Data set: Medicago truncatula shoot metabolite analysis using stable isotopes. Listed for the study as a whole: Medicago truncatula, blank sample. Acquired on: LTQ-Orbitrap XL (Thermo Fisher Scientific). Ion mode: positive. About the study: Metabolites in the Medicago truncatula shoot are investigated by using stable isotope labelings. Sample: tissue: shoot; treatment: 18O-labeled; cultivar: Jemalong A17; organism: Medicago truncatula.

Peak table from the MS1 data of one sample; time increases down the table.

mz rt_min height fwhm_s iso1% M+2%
473.327 25.68 4.3e5 9 33 -
579.246 25.68 3.8e5 9 52 -
1117.534 25.68 3.6e5 12 47 -
987.495 25.68 3.6e5 9 37 20
1127.490 25.68 3.1e5 9 59 -
419.134 25.68 3.0e5 9 21 -
478.254 25.68 3.0e5 9 - -
578.244 25.68 2.8e5 9 45 -
677.354 25.68 2.1e5 9 - -
592.744 25.68 2.0e5 9 50 -
985.492 25.68 2.0e5 12 54 -
709.394 25.68 1.9e5 9 - -
501.322 25.68 1.9e5 26 34 -
855.452 25.68 1.9e5 9 50 -
1132.559 25.68 1.9e5 20 - -
827.407 25.68 1.7e5 9 - -
175.148 25.68 1.7e5 9 - -
483.209 25.68 1.7e5 9 - -
1115.530 25.68 1.5e5 12 69 -
1141.520 25.68 1.4e5 12 50 -
853.448 25.68 1.3e5 9 49 -
631.348 25.68 1.3e5 9 - -
707.390 25.68 1.3e5 12 33 -
1139.515 25.68 1.2e5 12 - -
577.242 25.68 1.2e5 9 - -
983.488 25.68 1.1e5 9 53 -
455.316 25.68 1.0e5 26 - -
431.189 25.72 6.0e5 9 19 -
433.193 25.72 4.4e5 9 21 -
335.134 25.72 4.1e5 9 - -
337.138 25.72 3.1e5 9 - -
224.081 25.72 2.9e5 9 - -
225.083 25.72 2.0e5 9 - -
521.118 25.72 1.4e5 12 - -
521.107 25.76 1.9e5 9 - -
1127.540 25.84 5.4e5 17 66 25
1108.551 25.84 5.4e5 19 55 18
797.433 25.84 2.2e5 14 38 -
108.169 25.84 1.9e5 12 - -
695.415 25.84 1.7e5 12 - -
